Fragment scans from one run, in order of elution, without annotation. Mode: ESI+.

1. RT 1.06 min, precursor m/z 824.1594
m/e:
85.038 132.103 157.136 203.139 204.144 621.863 622.031 622.984 623.036 624.048
Relative intensity:
148 1169 207 3035 405 177 10000 652 1184 138

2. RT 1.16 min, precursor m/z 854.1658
m/e:
132.101 136.059 187.142 188.146 215.134 233.100 233.148 234.150 622.028 623.045
Relative intensity:
500 711 912 515 1742 495 10000 912 3420 469

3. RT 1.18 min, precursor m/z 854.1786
m/e:
132.099 187.139 215.130 233.062 233.147 234.152 242.146 621.878 622.027 623.023
Relative intensity:
1527 1666 1053 432 10000 1179 367 348 2781 891

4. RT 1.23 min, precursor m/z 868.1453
m/e:
141.094 143.007 187.100 201.122 220.116 229.119 247.128 462.546 622.023 829.239
Relative intensity:
616 600 647 1317 444 1442 3914 460 10000 483

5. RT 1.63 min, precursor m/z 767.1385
m/e:
146.117 213.126 241.045 309.030 577.031 621.927 622.038 623.022
Relative intensity:
3103 404 425 446 432 1225 10000 1827

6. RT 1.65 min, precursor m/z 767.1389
m/e:
146.116 621.934 622.033 623.020 624.026
Relative intensity:
1177 487 10000 1848 579

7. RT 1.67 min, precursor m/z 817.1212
m/e:
136.073 137.052 179.037 179.072 180.074 196.098 567.115 621.939 622.030 623.030
Relative intensity:
3127 632 591 4041 837 7100 566 657 10000 1461

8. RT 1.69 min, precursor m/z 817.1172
m/e:
136.074 137.060 179.066 194.047 196.095 621.216 621.946 622.025 623.029 767.938
Relative intensity:
2147 925 4500 369 5190 427 1006 10000 1516 357

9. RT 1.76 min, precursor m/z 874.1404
m/e:
166.085 207.113 235.104 236.113 253.117 254.121 297.075 622.035 622.962 623.051
Relative intensity:
3223 1188 569 765 10000 3293 474 7559 525 795

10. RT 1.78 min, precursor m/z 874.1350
m/e:
166.086 207.109 235.104 252.945 253.119 254.122 255.031 255.127 622.032 623.030
Relative intensity:
4045 1321 964 313 10000 1036 280 299 6016 583

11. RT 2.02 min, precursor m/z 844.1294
m/e:
223.103 224.111 348.151 531.982 621.815 622.034 623.032 691.270
Relative intensity:
1421 458 512 660 450 10000 1622 559

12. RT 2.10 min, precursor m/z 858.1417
m/e:
127.084 166.087 192.111 235.111 237.122 238.122 295.089 405.011 622.029 623.025
Relative intensity:
459 4275 533 1451 4314 1047 486 473 10000 703

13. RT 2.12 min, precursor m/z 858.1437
m/e:
166.086 168.095 191.114 235.111 237.122 238.127 622.026 623.034 624.032 702.083
Relative intensity:
4199 370 587 630 4751 780 10000 2273 815 307

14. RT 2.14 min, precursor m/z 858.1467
m/e:
120.081 166.087 191.117 235.105 237.123 238.126 553.609 622.028 622.969 623.026
Relative intensity:
515 2527 732 281 6753 1021 255 10000 271 1252

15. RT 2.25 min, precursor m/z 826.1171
m/e:
146.065 188.070 189.075 205.042 205.098 206.101 621.857 622.029 623.032 624.025
Relative intensity:
140 6079 543 149 2688 116 141 10000 1465 227

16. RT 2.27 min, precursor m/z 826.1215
m/e:
146.059 159.094 188.070 189.075 190.077 205.097 206.097 622.029 623.033 624.032
Relative intensity:
232 147 5039 796 119 2452 303 10000 1293 207

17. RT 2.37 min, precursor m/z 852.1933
m/e:
116.071 132.101 203.176 229.154 230.157 231.115 231.170 232.171 622.030 623.031
Relative intensity:
684 327 172 2191 497 237 10000 852 3535 571

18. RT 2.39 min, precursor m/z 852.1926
m/e:
116.072 132.101 229.157 230.160 231.172 232.176 621.899 621.951 622.032 623.044
Relative intensity:
519 443 1871 559 10000 2344 291 407 4524 640

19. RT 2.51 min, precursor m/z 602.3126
m/e:
157.099 169.097 185.093 187.106 228.133 244.127 256.128 270.146 288.155 315.162
Relative intensity:
1688 2837 2581 1740 2092 1637 2510 3018 10000 2534

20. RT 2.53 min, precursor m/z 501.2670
m/e:
129.099 157.096 169.096 185.091 187.107 188.111 211.108 228.133 256.126 274.137
Relative intensity:
820 846 774 1516 10000 916 802 2023 1031 1705

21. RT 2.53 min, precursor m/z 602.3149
m/e:
141.101 157.096 169.097 185.090 187.105 256.126 270.145 288.152 297.154 375.190
Relative intensity:
3513 3022 7080 2842 2778 2487 3962 10000 2281 2368

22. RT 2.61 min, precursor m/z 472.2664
m/e:
136.077 155.082 169.135 189.124 197.126 268.163 286.177 287.179 327.119 345.132
Relative intensity:
1674 4084 3193 2357 5854 2371 10000 1832 1581 5723

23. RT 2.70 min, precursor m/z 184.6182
m/e:
81.043 83.060 93.044 97.974 110.070 111.073 112.072
Relative intensity:
736 3203 2244 539 10000 1259 616

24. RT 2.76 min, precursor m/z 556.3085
m/e:
86.094 115.085 129.102 143.080 187.108 212.103 228.134 256.163 267.098 299.170
Relative intensity:
1322 1637 1409 2600 10000 1537 2781 3013 2031 1221

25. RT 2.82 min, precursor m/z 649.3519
m/e:
101.072 147.076 183.076 200.104 257.124 258.110 275.134 354.175 647.316 649.353
Relative intensity:
3342 10000 3088 6768 9199 6860 9106 2710 3220 2883

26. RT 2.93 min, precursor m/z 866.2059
m/e:
86.096 132.104 187.143 240.095 245.184 246.189 247.189 621.945 622.025 623.025
Relative intensity:
1271 242 139 131 10000 1273 201 171 2214 271

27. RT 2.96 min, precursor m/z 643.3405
m/e:
169.095 183.147 185.092 239.112 240.097 257.125 300.190 326.143 327.124 344.156
Relative intensity:
5698 5391 4602 6860 10000 8032 9570 6689 4919 6929

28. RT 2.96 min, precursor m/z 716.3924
m/e:
169.098 228.135 242.147 244.123 256.125 288.154 289.158 313.221 375.187 428.241
Relative intensity:
1912 2450 3538 2058 1835 10000 2666 2037 6558 2045

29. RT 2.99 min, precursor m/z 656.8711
m/e:
130.048 147.076 228.135 242.150 257.125 258.108 275.135 329.180 401.245 656.879
Relative intensity:
2050 10000 9209 2688 6929 6865 7744 2218 2183 2084

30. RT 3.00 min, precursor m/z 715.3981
m/e:
169.097 242.150 244.128 256.129 288.155 313.220 375.186 428.253 485.271 715.402
Relative intensity:
2847 2610 1874 2173 10000 1907 4946 2467 1846 2600

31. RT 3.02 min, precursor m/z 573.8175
m/e:
110.071 129.102 147.074 169.133 187.146 201.123 215.139 216.141 233.150 573.821
Relative intensity:
2100 605 494 667 776 550 10000 1184 517 2708

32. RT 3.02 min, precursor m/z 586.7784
m/e:
147.076 186.089 211.142 212.102 217.132 261.121 283.139 341.149 358.175 584.341
Relative intensity:
3398 2529 5552 5850 6719 4507 2515 4131 10000 4116

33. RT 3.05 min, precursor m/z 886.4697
m/e:
180.099 234.108 235.101 263.144 267.134 268.139 444.243 622.029 644.345 886.482
Relative intensity:
1353 2625 723 641 10000 1143 1337 1013 658 830

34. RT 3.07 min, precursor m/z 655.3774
m/e:
129.104 187.109 239.115 240.099 257.122 325.182 352.200 353.183 370.208 451.268
Relative intensity:
3057 6250 4558 6943 10000 3799 5669 7017 8823 3269

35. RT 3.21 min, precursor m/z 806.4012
m/e:
169.097 202.085 256.162 315.165 344.152 350.170 351.174 437.206 457.242 806.399
Relative intensity:
2373 2281 1254 1637 1934 10000 2585 2766 3972 1466

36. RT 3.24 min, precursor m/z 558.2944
m/e:
129.101 136.075 185.094 201.121 211.147 219.135 242.149 316.188 317.192 376.189
Relative intensity:
1375 1213 1528 1252 1246 1306 2974 10000 1573 2228

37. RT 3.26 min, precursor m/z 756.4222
m/e:
129.104 159.074 213.125 242.149 257.122 353.176 370.209 371.214 387.226 388.222
Relative intensity:
1995 1765 1875 7134 1969 1688 4851 1866 10000 2498

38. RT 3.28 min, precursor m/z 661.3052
m/e:
129.103 185.164 213.157 247.114 328.181 361.152 413.214 630.286 631.284 659.309
Relative intensity:
1644 10000 3801 1627 1223 1035 1044 1140 1070 1892

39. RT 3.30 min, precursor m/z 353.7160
m/e:
110.070 129.103 156.076 183.150 196.144 197.131 207.065 211.142 214.153 255.144
Relative intensity:
5332 1755 10000 5708 4436 4871 1831 4021 2297 3223

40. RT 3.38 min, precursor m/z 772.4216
m/e:
129.101 147.076 258.143 372.188 495.293 513.301 582.355 583.365 770.439 772.421
Relative intensity:
1478 1201 1562 1103 1251 1925 2257 1887 10000 4792

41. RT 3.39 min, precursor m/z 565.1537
m/e:
129.101 295.059 325.069 337.070 349.069 379.080 391.080 409.091 427.105 433.091
Relative intensity:
4246 3438 4724 4185 4236 6963 10000 8281 3772 3398

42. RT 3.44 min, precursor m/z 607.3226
m/e:
156.076 185.163 187.144 215.137 217.118 244.129 245.130 320.159 344.183 391.196
Relative intensity:
936 1539 1009 1248 5806 10000 1868 2369 950 1930

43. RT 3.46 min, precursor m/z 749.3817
m/e:
169.098 228.132 267.134 270.142 417.217 435.223 436.226 483.257 522.253 749.384
Relative intensity:
2683 1902 4631 2434 2072 10000 2678 1769 2062 3660

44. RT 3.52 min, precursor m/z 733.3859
m/e:
212.103 240.132 256.131 257.119 311.168 329.173 387.165 404.192 405.208 497.263
Relative intensity:
2483 3806 2483 3066 4277 2430 2710 2883 10000 2673

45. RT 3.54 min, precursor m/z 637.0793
m/e:
110.071 129.102 136.076 185.166 203.101 213.159 226.119 239.103 340.161 354.176
Relative intensity:
1881 1960 4109 10000 2201 4055 2241 4155 1515 1388

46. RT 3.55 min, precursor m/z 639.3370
m/e:
110.072 129.101 136.077 185.165 203.100 213.159 226.116 239.103 354.174 639.335
Relative intensity:
3296 2808 6655 10000 3647 6528 4438 4900 2145 2822

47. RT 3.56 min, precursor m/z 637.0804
m/e:
110.073 129.102 136.075 185.165 203.106 211.143 213.161 226.121 239.100 634.348
Relative intensity:
2467 3530 8174 10000 2284 1799 6099 3362 4226 1677

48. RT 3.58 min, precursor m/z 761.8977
m/e:
226.114 315.161 341.149 469.309 471.253 472.259 477.233 646.350 647.356 761.890
Relative intensity:
1576 1160 1221 1266 10000 1432 1770 3740 1066 1704

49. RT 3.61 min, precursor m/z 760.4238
m/e:
226.115 246.148 279.126 341.136 469.318 471.251 472.251 646.345 758.470 760.418
Relative intensity:
979 1187 1078 843 1658 10000 2932 1526 852 1088

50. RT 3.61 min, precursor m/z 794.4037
m/e:
215.138 240.132 256.165 261.122 300.189 442.201 539.247 540.250 541.249 794.401
Relative intensity:
588 438 454 448 531 1038 10000 2695 614 552

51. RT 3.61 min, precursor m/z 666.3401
m/e:
203.084 244.088 332.126 347.100 407.190 435.232 436.237 446.167 563.294 666.345
Relative intensity:
7334 2489 3911 2517 4204 10000 2678 6592 7705 2128

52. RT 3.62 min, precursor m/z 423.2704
m/e:
84.077 110.071 120.080 129.101 136.075 155.078 173.128 201.123 211.144 240.135
Relative intensity:
1968 3105 4714 10000 5190 1832 2788 2739 1968 2131

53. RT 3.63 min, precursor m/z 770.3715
m/e:
129.100 136.074 169.097 185.090 242.149 292.129 293.130 366.164 367.166 479.250
Relative intensity:
2136 2008 1599 3159 1482 7500 1605 10000 2478 1729

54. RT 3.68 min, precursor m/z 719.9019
m/e:
129.102 173.131 185.095 201.127 211.147 226.120 316.188 317.193 444.247 719.894
Relative intensity:
2297 1791 1511 2157 2026 2428 10000 1764 2245 1877

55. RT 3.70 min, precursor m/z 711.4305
m/e:
159.115 183.153 211.149 300.199 301.202 347.147 414.249 435.246 708.355 711.435
Relative intensity:
728 1072 1427 10000 1873 1912 3162 814 700 1637

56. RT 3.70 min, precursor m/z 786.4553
m/e:
183.154 211.149 443.274 471.272 472.277 556.366 584.358 585.357 673.376 786.464
Relative intensity:
3833 5508 2471 5620 1764 2471 10000 3848 2028 4382

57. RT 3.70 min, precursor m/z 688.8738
m/e:
211.149 380.191 413.286 414.287 483.272 554.310 555.306 622.306 685.407 686.412
Relative intensity:
3040 10000 8057 2465 2986 5244 2974 3713 2888 2859

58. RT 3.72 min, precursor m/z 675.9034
m/e:
136.075 147.078 159.094 229.156 230.161 235.108 315.150 316.150 343.203 428.228
Relative intensity:
934 854 1301 10000 1289 670 3513 747 1559 1282

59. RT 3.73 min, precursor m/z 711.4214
m/e:
136.078 211.148 215.139 229.156 300.193 301.197 347.143 380.179 414.241 470.301
Relative intensity:
2944 2710 1553 4146 10000 1676 6890 1462 2581 8740

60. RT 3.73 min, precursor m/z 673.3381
m/e:
159.093 170.061 213.159 229.155 298.125 315.148 316.151 343.201 358.197 428.238
Relative intensity:
1978 1982 1729 10000 1637 5972 1752 2023 2351 1377

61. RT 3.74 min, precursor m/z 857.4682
m/e:
183.147 211.141 435.221 471.258 584.343 585.343 671.368 672.374 744.393 857.471
Relative intensity:
1868 3997 2467 3167 4553 2107 4316 1890 1914 10000

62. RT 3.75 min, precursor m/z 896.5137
m/e:
183.150 211.143 257.123 324.226 450.230 467.258 563.320 640.396 641.403 896.515
Relative intensity:
2136 2686 3203 2307 4590 3425 2397 5986 4211 10000

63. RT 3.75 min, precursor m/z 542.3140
m/e:
129.103 136.077 187.107 188.109 226.116 228.131 244.107 304.130 354.177 357.189
Relative intensity:
1926 884 10000 1073 900 1057 2935 1309 1018 984

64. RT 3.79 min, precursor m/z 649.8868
m/e:
129.101 136.072 173.128 183.108 201.122 282.179 357.248 444.277 445.276 649.887
Relative intensity:
2495 2244 8599 3467 10000 7085 4277 7197 3342 2646

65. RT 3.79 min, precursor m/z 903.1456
m/e:
130.049 147.075 246.142 310.209 360.184 456.279 457.281 458.288 506.259 762.436
Relative intensity:
947 4766 3235 1193 829 10000 2065 1092 1070 995

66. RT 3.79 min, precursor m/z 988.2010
m/e:
147.077 244.124 246.142 263.142 310.207 456.279 457.282 551.355 889.552 986.532
Relative intensity:
6606 590 3467 777 768 10000 2734 906 576 764

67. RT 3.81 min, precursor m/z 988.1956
m/e:
130.050 147.075 246.143 310.211 456.279 457.283 458.287 551.365 552.369 988.198
Relative intensity:
440 4460 2377 1332 10000 2391 401 789 423 1107

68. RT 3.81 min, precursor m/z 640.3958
m/e:
129.100 183.147 185.165 211.144 214.153 242.144 299.168 300.190 430.268 640.404
Relative intensity:
3730 8882 2725 10000 2961 2686 2703 4658 2651 4072

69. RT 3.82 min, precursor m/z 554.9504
m/e:
120.080 129.101 183.149 185.090 188.101 216.098 217.118 226.156 256.126 330.198
Relative intensity:
2173 3118 3340 4233 3875 2133 10000 3079 2581 3533

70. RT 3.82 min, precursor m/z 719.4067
m/e:
120.082 136.078 171.148 199.143 201.122 229.148 242.145 300.187 315.145 539.249
Relative intensity:
1890 2028 8354 10000 2235 1698 1793 2964 1482 2305

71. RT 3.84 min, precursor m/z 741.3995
m/e:
129.101 147.076 183.147 211.140 246.143 247.145 456.277 505.236 582.275 739.372
Relative intensity:
2167 10000 2273 2369 4246 2177 4314 2312 2157 2195

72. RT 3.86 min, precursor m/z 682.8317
m/e:
147.075 213.157 217.123 229.155 242.152 261.119 352.214 505.243 506.248 618.320
Relative intensity:
2128 2196 2451 5698 2375 3474 2075 10000 3647 2075

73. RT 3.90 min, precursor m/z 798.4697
m/e:
211.144 282.180 386.200 413.273 414.278 466.229 483.255 596.337 667.378 798.468
Relative intensity:
2988 2822 2810 10000 2336 2134 2693 2433 3208 7466

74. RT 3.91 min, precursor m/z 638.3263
m/e:
129.100 183.150 187.145 211.143 215.143 217.137 245.126 300.187 377.181 378.176
Relative intensity:
1273 1565 1372 1406 1580 2100 3394 2388 10000 1674

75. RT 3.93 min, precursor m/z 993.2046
m/e:
147.078 161.093 246.143 260.162 310.212 456.282 457.279 470.294 551.346 989.509
Relative intensity:
5068 3066 2271 1293 2539 10000 1602 1920 785 827

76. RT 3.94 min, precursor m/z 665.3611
m/e:
147.076 217.133 234.108 245.128 332.161 370.209 460.220 478.229 479.233 591.315
Relative intensity:
1907 786 4565 903 1180 866 806 10000 2715 1501

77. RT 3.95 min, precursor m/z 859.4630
m/e:
257.123 353.181 370.207 377.181 378.185 465.286 483.291 484.297 490.262 859.468
Relative intensity:
3723 4644 6094 10000 2432 2428 6655 2432 2073 4080

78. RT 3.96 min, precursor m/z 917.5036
m/e:
229.155 240.134 293.184 354.177 405.215 513.303 519.253 681.393 752.434 917.506
Relative intensity:
5244 2289 2299 2170 10000 3706 2722 2023 2583 7710

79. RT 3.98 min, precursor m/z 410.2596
m/e:
110.073 120.080 136.075 183.153 196.141 197.124 214.157 219.150 235.144 269.160
Relative intensity:
2186 10000 3369 1144 1505 2566 2129 7910 2456 2656

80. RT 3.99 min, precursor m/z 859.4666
m/e:
183.148 226.120 245.128 353.178 354.182 371.181 377.180 378.185 484.277 485.286
Relative intensity:
1385 1633 2240 1228 1614 3411 10000 2228 2069 1221

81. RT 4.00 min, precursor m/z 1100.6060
m/e:
204.087 372.179 483.293 505.241 506.242 507.242 596.382 597.380 618.332 1100.610
Relative intensity:
545 599 1074 10000 3401 565 2286 1089 870 4861

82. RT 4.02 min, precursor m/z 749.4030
m/e:
187.107 188.111 229.154 242.148 300.191 460.215 573.299 626.327 739.406 740.404
Relative intensity:
10000 1068 767 605 732 596 975 670 1913 790

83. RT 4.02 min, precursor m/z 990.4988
m/e:
226.117 354.173 377.180 490.263 501.246 502.247 586.334 614.328 615.328 990.499
Relative intensity:
2905 4709 2859 1281 2695 1119 1421 10000 3440 9390

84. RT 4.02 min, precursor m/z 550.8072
m/e:
147.074 229.153 230.158 242.147 261.118 298.174 316.184 370.209 505.236 526.319
Relative intensity:
1340 10000 1376 1370 1305 1240 2375 1281 1372 1316

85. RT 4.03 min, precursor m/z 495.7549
m/e:
120.079 133.060 217.132 226.117 245.127 280.125 354.173 355.176 377.181 473.252
Relative intensity:
2073 7534 7891 8330 5049 4229 10000 2175 8125 2539

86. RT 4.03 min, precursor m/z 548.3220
m/e:
183.149 185.127 211.142 229.153 230.156 298.177 316.182 320.158 457.239 526.321
Relative intensity:
641 949 710 10000 1305 878 2043 1251 1451 1259

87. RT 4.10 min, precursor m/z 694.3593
m/e:
86.096 159.112 160.114 187.107 188.107 217.116 218.118 229.150 242.112 301.153
Relative intensity:
481 10000 851 6450 682 1819 414 957 451 3003

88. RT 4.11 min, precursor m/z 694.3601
m/e:
129.103 159.112 160.116 187.107 188.112 214.121 217.117 283.172 301.150 413.239
Relative intensity:
323 10000 720 5986 522 469 2854 400 3013 399

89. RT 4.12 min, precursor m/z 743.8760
m/e:
86.096 242.148 260.158 374.202 390.246 487.223 601.288 618.321 619.309 743.880
Relative intensity:
1812 2859 3052 5894 2384 3652 4253 10000 2820 3101

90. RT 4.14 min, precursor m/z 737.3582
m/e:
136.074 171.146 199.141 200.141 251.101 362.204 380.250 392.226 625.273 638.290
Relative intensity:
10000 1917 8999 1956 1790 4019 3755 1790 1809 2120

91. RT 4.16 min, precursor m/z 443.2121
m/e:
117.030 137.056 145.026 149.059 150.058 173.123 177.052 178.055 250.140 267.164
Relative intensity:
861 572 5239 1124 380 582 10000 706 842 378

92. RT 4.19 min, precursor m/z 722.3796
m/e:
243.104 260.160 344.155 374.203 487.223 600.276 601.292 618.318 619.322 713.355
Relative intensity:
1021 1026 898 1107 1379 1039 1133 10000 3477 1971

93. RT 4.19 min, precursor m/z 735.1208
m/e:
136.074 217.116 223.106 233.090 251.101 325.183 332.157 350.166 618.317 640.302
Relative intensity:
10000 2522 6152 1687 4890 2092 2937 1544 1364 1385

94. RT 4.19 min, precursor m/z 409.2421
m/e:
145.029 147.043 177.054 178.056 199.178 217.130 218.113 227.176 235.141 265.150
Relative intensity:
2290 2698 10000 417 659 488 938 725 2428 930

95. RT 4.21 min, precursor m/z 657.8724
m/e:
147.075 234.108 242.151 245.129 332.160 478.229 479.229 498.264 591.310 611.359
Relative intensity:
1494 5117 1559 1447 1160 10000 3230 1318 1682 967

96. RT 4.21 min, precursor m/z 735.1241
m/e:
136.073 159.111 182.080 187.106 203.101 223.104 229.154 251.098 301.148 332.156
Relative intensity:
9277 10000 3352 7031 6304 6890 6216 4204 3979 2482

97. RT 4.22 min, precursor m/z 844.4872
m/e:
217.133 246.145 344.192 355.232 359.167 490.265 491.266 618.318 619.334 844.487
Relative intensity:
2639 4036 2446 3232 2937 6724 3091 10000 2886 3513

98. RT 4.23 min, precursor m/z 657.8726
m/e:
147.076 229.151 234.106 242.155 245.125 478.227 479.230 498.269 591.307 611.343
Relative intensity:
1837 2163 3948 2832 1914 10000 3159 1923 2593 2566

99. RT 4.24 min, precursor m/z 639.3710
m/e:
129.103 155.081 177.055 183.146 186.086 201.125 211.143 229.152 230.157 242.145
Relative intensity:
1262 843 799 1160 1365 1135 926 10000 1375 1019

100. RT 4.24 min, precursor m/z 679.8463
m/e:
136.073 171.148 183.149 199.144 211.143 245.111 362.202 499.246 499.745 580.763
Relative intensity:
4685 4824 6260 8486 5698 10000 3198 1417 1677 1492

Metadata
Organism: Mus musculus
Instrument: maXis
Background: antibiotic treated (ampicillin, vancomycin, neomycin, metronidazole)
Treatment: gavage of Glycocholic acid
Health: healthy
Method: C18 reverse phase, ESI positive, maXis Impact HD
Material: stomach
Extract: methanol-water (7:3)
Data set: Antibiotic Mice All Tissue
MassIVE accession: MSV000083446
